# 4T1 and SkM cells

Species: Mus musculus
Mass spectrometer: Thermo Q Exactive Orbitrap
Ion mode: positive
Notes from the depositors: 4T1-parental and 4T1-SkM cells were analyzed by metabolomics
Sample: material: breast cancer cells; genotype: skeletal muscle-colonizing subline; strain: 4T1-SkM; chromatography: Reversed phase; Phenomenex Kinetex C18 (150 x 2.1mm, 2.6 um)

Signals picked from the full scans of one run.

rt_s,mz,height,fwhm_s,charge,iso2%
259,109.515,8.7e4,16,-,-
259,154.967,2.4e5,19,-,-
259,289.927,6.0e4,17,-,-
259,267.901,6.0e4,5,-,-
259,280.162,5.2e4,4,-,-
259,109.101,4.8e4,2,-,-
259,129.959,4.6e4,10,-,-
259,100.050,4.5e4,3,-,-
259,168.010,3.9e4,4,-,-
259,200.984,3.7e4,3,-,-
259,113.035,9.8e4,5,-,-
259,115.979,5.9e4,7,-,-
259,187.964,5.8e4,32,-,-
259,191.956,5.3e4,6,-,-
259,78.999,4.2e4,4,-,-
260,112.520,1.9e5,2,-,-
260,209.946,1.0e5,5,-,-
260,130.509,5.6e4,4,-,-
260,313.928,4.2e4,7,-,-
260,72.937,3.0e5,2,-,-
260,191.962,4.7e4,6,-,-
260,170.981,5.2e4,4,-,-
260,239.935,3.4e4,2,-,-
260,310.854,5.3e4,1,-,-
260,101.011,3.2e4,4,-,-
261,193.930,1.6e5,24,-,-
261,305.899,1.1e5,14,-,-
261,87.080,4.7e4,2,-,-
261,117.529,4.2e4,8,-,-
261,105.520,4.0e5,39,-,-
261,70.013,3.2e5,4,-,-
261,114.971,2.8e5,23,-,-
261,112.520,1.5e5,3,-,-
261,132.978,1.1e5,22,-,-
261,211.940,7.3e4,18,-,-
261,83.517,5.4e4,7,-,-
262,72.937,2.7e5,2,-,-
262,188.457,3.8e4,3,-,-
262,132.975,1.1e5,21,-,-
262,113.036,6.3e4,4,-,-
262,87.004,2.3e5,7,-,-
262,108.517,2.2e5,4,-,-
262,235.959,5.7e4,10,-,-
262,83.085,4.9e4,6,-,-
262,106.029,3.6e4,2,-,-
262,268.103,3.2e4,2,-,-
263,117.028,3.0e5,8,-,-
263,201.972,5.6e4,23,-,-
263,145.954,4.4e4,14,-,-
263,169.002,4.0e4,2,-,-
263,108.023,4.5e4,2,-,-
263,354.284,3.4e4,3,-,-
263,252.943,2.7e4,2,-,-
263,239.935,4.4e4,6,-,-
263,169.086,4.1e4,3,-,-
264,133.975,1.8e5,27,-,-
264,138.991,8.6e4,1,-,-
264,190.988,5.6e4,14,-,-
264,198.977,4.3e4,7,-,-
264,247.964,4.3e4,9,-,-
264,96.961,2.4e5,10,-,-
264,97.969,2.3e5,6,-,-
264,125.964,1.4e5,18,-,-
264,158.972,1.2e5,24,-,-
264,126.989,8.1e4,4,-,-
264,116.972,8.5e4,32,-,-
264,104.512,4.2e4,5,-,-
264,129.091,3.1e4,3,-,-
265,175.957,3.4e4,3,-,-
265,112.520,1.3e5,9,-,-
265,118.967,6.9e4,30,-,-
265,142.086,4.1e4,2,-,-
265,137.964,3.3e4,3,-,-
265,135.945,4.7e4,4,-,-
266,129.979,3.0e5,28,-,-
266,135.970,6.9e4,26,-,-
266,263.057,5.3e4,6,-,-
266,228.232,3.4e4,3,-,-
266,249.970,3.1e4,2,-,-
266,72.937,2.6e5,10,-,-
266,157.974,2.1e5,30,-,-
266,130.977,1.0e5,14,-,-
266,177.980,8.5e4,21,-,-
266,114.021,6.9e4,20,-,-
266,178.975,6.2e4,6,-,-
266,196.039,5.3e4,6,-,-
266,234.947,4.4e4,3,-,-
266,143.963,3.5e4,2,-,-
266,194.139,3.2e4,4,-,-
266,87.055,3.2e4,7,-,-
266,248.900,3.1e4,3,-,-
266,191.001,6.7e4,18,-,-
266,202.509,4.7e4,2,-,-
266,123.046,3.7e4,3,-,-
267,101.509,7.9e4,15,-,-
267,126.989,7.5e4,5,-,-
268,149.940,3.4e5,31,-,-
268,215.983,5.3e4,11,-,-
268,163.965,4.5e4,27,-,-
268,330.916,3.8e4,3,-,-
